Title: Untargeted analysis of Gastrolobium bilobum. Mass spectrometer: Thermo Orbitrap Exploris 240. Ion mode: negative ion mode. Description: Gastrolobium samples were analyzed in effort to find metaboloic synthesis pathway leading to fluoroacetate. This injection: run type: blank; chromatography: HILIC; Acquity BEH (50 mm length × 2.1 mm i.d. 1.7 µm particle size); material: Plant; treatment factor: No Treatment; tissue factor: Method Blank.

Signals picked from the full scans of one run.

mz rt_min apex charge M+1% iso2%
68.9958 1.08 6.5e4 - - -
227.0602 1.08 4.8e4 - - -
135.0425 1.08 3.7e4 - - -
80.0016 1.09 4.7e4 - - -
148.9188 1.09 3.6e4 - - -
121.0394 1.09 3.2e4 - - -
147.0187 1.09 3.0e4 - - -
101.9809 1.09 2.6e4 - - -
472.8335 1.10 3.6e4 - - -
199.8051 1.10 3.6e4 - - -
215.8686 1.10 2.9e4 - - -
277.1842 1.10 6.1e4 - - -
267.9529 1.10 3.6e4 - - -
251.0205 1.10 3.5e4 - - -
161.8424 1.10 3.0e4 - - -
183.8483 1.10 4.8e4 - - -
219.8454 1.10 3.1e4 - - -
79.0176 1.10 4.9e4 - - -
417.8545 1.11 3.7e4 - - -
265.1479 1.11 3.3e4 - - -
348.8590 1.11 3.0e4 - - -
275.9060 1.11 1.0e5 - - -
161.0456 1.11 2.9e4 - - -
145.9309 1.11 4.1e4 - - -
238.8584 1.11 3.0e4 - - -
112.0153 1.12 3.4e4 - - -
162.8935 1.12 3.1e4 - - -
363.9733 1.12 3.0e4 - - -
227.0579 1.12 5.8e4 - - -
146.9350 1.12 3.2e4 - - -
216.8835 1.12 2.8e4 - - -
271.9214 1.12 2.7e4 - - -
140.9861 1.12 3.1e4 - - -
148.9702 1.13 4.2e4 - - -
68.9959 1.13 7.8e4 - - -
80.0016 1.13 5.3e4 - - -
343.8936 1.13 5.1e4 - - -
228.9873 1.13 4.3e4 - - -
403.8315 1.13 3.9e4 - - -
488.8074 1.13 3.3e4 - - -
88.0040 1.13 6.8e4 - - -
234.0345 1.13 3.2e4 - - -
199.0068 1.14 3.3e4 - - -
316.7392 1.14 4.0e4 - - -
163.8397 1.14 4.1e4 - - -
126.8810 1.14 4.0e4 - - -
184.0324 1.14 3.2e4 - - -
394.8906 1.14 3.9e4 - - -
199.8502 1.14 2.7e4 - - -
202.9289 1.15 4.2e4 - - -
388.8406 1.15 4.1e4 - - -
148.9188 1.15 3.9e4 - - -
145.9308 1.15 3.2e4 - - -
348.8589 1.15 2.9e4 - - -
263.8896 1.15 2.8e4 - - -
228.9047 1.15 2.7e4 - - -
203.0744 1.15 3.0e4 - - -
172.8304 1.15 2.7e4 - - -
185.9474 1.15 3.0e4 - - -
242.8989 1.15 2.7e4 - - -
68.9958 1.15 6.7e4 - - -
206.9218 1.15 3.4e4 - - -
112.0152 1.15 3.1e4 - - -
339.1998 1.16 3.1e4 - - -
80.0016 1.16 3.7e4 - - -
96.0203 1.16 2.7e4 - - -
68.9958 1.16 7.2e4 - - -
306.0580 1.16 9.9e4 - - -
135.0425 1.16 3.6e4 - - -
260.9162 1.16 3.5e4 - - -
162.8934 1.17 3.3e4 - - -
160.0377 1.17 2.8e4 - - -
215.8688 1.17 3.0e4 - - -
134.0347 1.17 2.8e4 - - -
79.0176 1.17 5.5e4 - - -
271.9215 1.17 2.8e4 - - -
294.9821 1.17 2.7e4 - - -
281.9500 1.17 2.7e4 - - -
183.0370 1.18 6.3e4 - - -
331.9326 1.18 3.7e4 - - -
184.0324 1.18 3.7e4 - - -
161.0456 1.18 3.0e4 - - -
201.9062 1.18 3.5e4 - - -
161.9137 1.18 3.5e4 - - -
262.9758 1.18 4.4e4 - - -
205.9232 1.18 3.2e4 - - -
424.7973 1.18 2.7e4 - - -
163.8395 1.18 3.4e4 - - -
134.8947 1.18 3.0e4 - - -
122.8944 1.19 5.4e4 - - -
159.8693 1.19 3.8e4 - - -
177.9032 1.19 3.6e4 - - -
273.8912 1.19 3.0e4 - - -
209.9189 1.19 5.6e4 - - -
144.9919 1.19 2.8e4 - - -
124.9840 1.19 2.1e5 - - -
63.9926 1.19 4.4e4 - - -
472.8339 1.19 2.8e4 - - -
170.8843 1.19 5.4e4 - - -
317.8305 1.20 4.4e4 - - -
294.8307 1.20 3.0e4 - - -
217.8779 1.20 5.1e4 - - -
252.9162 1.20 3.2e4 - - -
128.8781 1.20 3.0e4 - - -
239.9035 1.20 1.4e5 - - -
227.0545 1.20 6.0e4 - - -
292.8963 1.20 5.9e4 - - -
213.9166 1.20 5.8e4 - - -
264.9474 1.20 2.8e4 - - -
191.9321 1.20 7.4e4 - - -
242.8991 1.20 5.0e4 - - -
119.9470 1.20 4.6e4 - - -
355.8494 1.20 4.4e4 - - -
145.9309 1.20 3.4e4 - - -
185.9473 1.20 3.0e4 - - -
210.8673 1.21 8.1e4 - - -
161.8845 1.21 6.3e4 - - -
230.9985 1.21 4.2e4 - - -
129.0194 1.21 3.2e4 - - -
222.9134 1.21 3.1e4 - - -
368.8577 1.21 3.1e4 - - -
195.9061 1.21 1.0e5 - - -
80.0016 1.21 4.2e4 - - -
356.8285 1.21 5.6e4 - - -
225.9780 1.21 4.3e4 - - -
291.8800 1.21 3.9e4 - - -
180.9190 1.21 3.2e4 - - -
168.8871 1.21 1.5e5 - - -
265.8772 1.21 8.5e4 - - -
403.8314 1.21 3.8e4 - - -
188.8947 1.22 7.9e4 - - -
68.9959 1.22 6.8e4 - - -
185.8454 1.22 4.2e4 - - -
184.9928 1.22 3.3e4 - - -
304.0860 1.22 2.9e4 - - -
290.8537 1.22 2.9e4 - - -
213.8835 1.22 1.8e5 - - -
174.9263 1.22 3.0e4 - - -
196.8930 1.22 3.2e4 - - -
146.9234 1.22 9.7e4 - - -
102.9488 1.23 1.3e5 - - -
161.9136 1.23 2.8e4 - - -
148.9392 1.23 2.7e4 - - -
157.9313 1.23 2.7e4 - - -
227.0593 1.23 6.6e4 - - -
148.9189 1.23 5.5e4 - - -
161.0456 1.23 3.5e4 - - -
147.9405 1.23 3.2e4 - - -
145.8623 1.23 3.1e4 - - -
233.8082 1.23 2.9e4 - - -
211.9143 1.23 2.8e4 - - -
186.8882 1.23 3.2e4 - - -
182.9197 1.23 3.4e4 - - -
297.8690 1.23 3.1e4 - - -
200.0231 1.23 3.0e4 - - -
163.8974 1.24 4.7e4 - - -
187.8721 1.24 2.8e4 - - -
163.9288 1.24 9.0e4 - - -
186.8641 1.24 8.0e4 - - -
68.9959 1.24 6.7e4 - - -
160.8927 1.24 3.3e4 - - -
484.7905 1.24 3.2e4 - - -
203.9369 1.24 2.6e4 - - -
188.8615 1.24 1.6e5 - - -
171.9469 1.24 8.9e4 - - -
252.9162 1.24 3.2e4 - - -
185.9474 1.25 3.5e4 - - -
221.9027 1.25 2.9e4 - - -
188.9493 1.25 6.0e4 - - -
273.8914 1.25 3.7e4 - - -
166.9936 1.25 3.7e4 - - -
117.9286 1.25 3.3e4 - - -
366.8572 1.25 9.7e4 - - -
390.8703 1.25 4.8e4 - - -
138.9069 1.25 4.3e4 - - -
159.8868 1.26 8.6e4 - - -
189.8526 1.26 5.4e4 - - -
262.9760 1.26 4.7e4 - - -
247.8922 1.26 4.3e4 - - -
236.8305 1.26 3.9e4 - - -
146.9621 1.26 3.6e4 - - -
145.9417 1.26 5.6e4 - - -
159.8694 1.26 3.2e4 - - -
192.9286 1.26 1.6e5 - - -
281.9501 1.26 7.7e4 - - -
176.8174 1.26 2.7e4 - - -
102.9488 1.27 1.4e5 - - -
184.9928 1.27 3.7e4 - - -
160.8927 1.27 3.6e4 - - -
221.8423 1.27 3.5e4 - - -
335.8620 1.27 5.9e4 - - -
316.8013 1.27 4.5e4 - - -
218.8762 1.28 5.4e4 - - -
196.8933 1.28 2.8e4 - - -
202.0728 1.28 5.6e4 - - -
147.0187 1.28 3.8e4 - - -
57.9757 1.28 3.7e4 - - -
234.8722 1.28 3.1e4 - - -
355.8488 1.28 4.2e4 - - -
203.0753 1.28 3.5e4 - - -
